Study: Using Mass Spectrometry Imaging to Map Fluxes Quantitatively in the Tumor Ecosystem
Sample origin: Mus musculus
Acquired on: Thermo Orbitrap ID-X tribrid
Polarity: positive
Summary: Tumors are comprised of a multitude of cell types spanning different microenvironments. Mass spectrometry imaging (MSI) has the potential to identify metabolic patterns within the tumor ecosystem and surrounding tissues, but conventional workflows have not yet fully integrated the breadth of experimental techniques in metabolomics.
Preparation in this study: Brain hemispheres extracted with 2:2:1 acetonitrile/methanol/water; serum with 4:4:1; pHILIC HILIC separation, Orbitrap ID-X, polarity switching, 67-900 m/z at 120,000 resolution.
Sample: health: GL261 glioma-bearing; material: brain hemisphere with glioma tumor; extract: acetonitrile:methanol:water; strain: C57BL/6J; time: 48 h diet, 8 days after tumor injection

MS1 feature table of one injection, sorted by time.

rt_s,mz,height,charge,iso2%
613,93.045,5.1e3,-,-
613,88.076,5.0e3,-,-
613,239.149,2.5e3,-,-
615,100.112,7.3e3,-,-
615,103.087,5.0e3,-,-
615,191.139,2.5e3,-,-
615,365.207,1.7e3,-,-
617,634.794,7.0e3,-,-
617,123.080,5.5e3,-,-
617,157.028,4.7e3,-,-
617,152.092,4.6e3,-,-
617,395.891,2.1e3,-,-
617,232.929,2.1e3,-,-
617,304.294,2.0e3,-,-
617,138.055,1.8e3,-,-
617,134.071,1.7e3,-,-
617,180.102,1.7e3,-,-
619,79.042,5.9e4,-,-
619,116.071,7.8e3,-,-
619,166.086,7.0e3,-,-
619,214.927,6.6e3,-,-
619,184.073,5.1e3,-,-
619,103.956,4.5e3,-,-
619,794.754,3.8e3,-,-
619,572.850,2.8e3,-,-
619,155.070,2.5e3,-,-
619,588.838,2.4e3,-,-
619,416.865,2.2e3,-,-
621,91.029,5.6e4,-,-
621,178.975,1.1e4,-,-
621,115.087,1.0e4,-,-
621,236.934,6.4e3,-,-
621,246.177,4.3e3,-,-
621,106.053,4.1e3,-,-
621,195.123,3.8e3,-,-
621,90.055,3.5e3,-,-
621,161.165,2.6e3,-,-
621,146.081,2.4e3,-,-
621,592.825,1.7e3,-,-
621,158.081,1.7e3,-,-
623,750.791,1.4e4,-,-
623,112.051,8.9e3,-,-
623,89.060,6.8e3,-,-
623,218.150,2.9e3,-,-
623,105.070,2.8e3,-,-
623,629.838,2.3e3,-,-
623,172.097,2.3e3,-,-
623,252.144,2.3e3,-,-
623,336.897,1.9e3,-,-
623,120.081,1.8e3,-,-
624,246.181,6.4e4,1,-
624,79.041,1.3e4,-,-
624,93.045,6.4e3,-,-
624,88.076,6.0e3,-,-
624,152.092,3.7e3,-,-
624,110.060,3.7e3,-,-
624,69.033,1.9e3,-,-
624,202.078,1.5e3,-,-
626,81.045,5.9e4,-,-
626,123.055,5.6e4,-,-
626,146.980,5.3e4,-,-
626,212.092,3.4e4,-,-
626,80.049,1.7e4,-,-
626,110.071,1.3e4,-,-
626,253.965,1.2e4,-,-
626,139.123,1.1e4,-,-
626,116.071,9.2e3,-,-
626,255.098,8.1e3,-,-
626,133.097,5.9e3,-,-
626,130.050,5.7e3,-,-
626,471.884,3.6e3,-,-
626,167.154,2.8e3,-,-
628,136.062,2.6e4,-,-
628,161.128,1.7e4,-,-
628,178.975,1.3e4,-,-
628,121.086,9.2e3,-,-
628,100.076,7.3e3,-,-
628,314.915,6.8e3,-,-
628,123.100,6.4e3,-,-
628,123.080,3.9e3,-,-
628,126.055,3.6e3,-,-
628,189.135,3.5e3,-,-
630,79.042,6.0e4,-,-
630,137.071,2.1e4,-,-
630,90.091,1.4e4,-,-
630,72.081,7.2e3,-,-
630,144.102,5.2e3,-,-
630,191.091,4.4e3,-,-
630,118.065,4.1e3,-,-
630,86.096,3.7e3,-,-
630,150.077,2.5e3,-,-
630,199.956,2.3e3,-,-
630,134.081,2.0e3,-,-
630,169.086,1.9e3,-,-
632,116.143,5.4e3,-,-
632,99.055,4.5e3,-,-
632,155.070,3.0e3,-,-
632,80.024,2.5e3,-,-
632,154.061,2.5e3,-,-
632,418.871,2.1e3,-,-
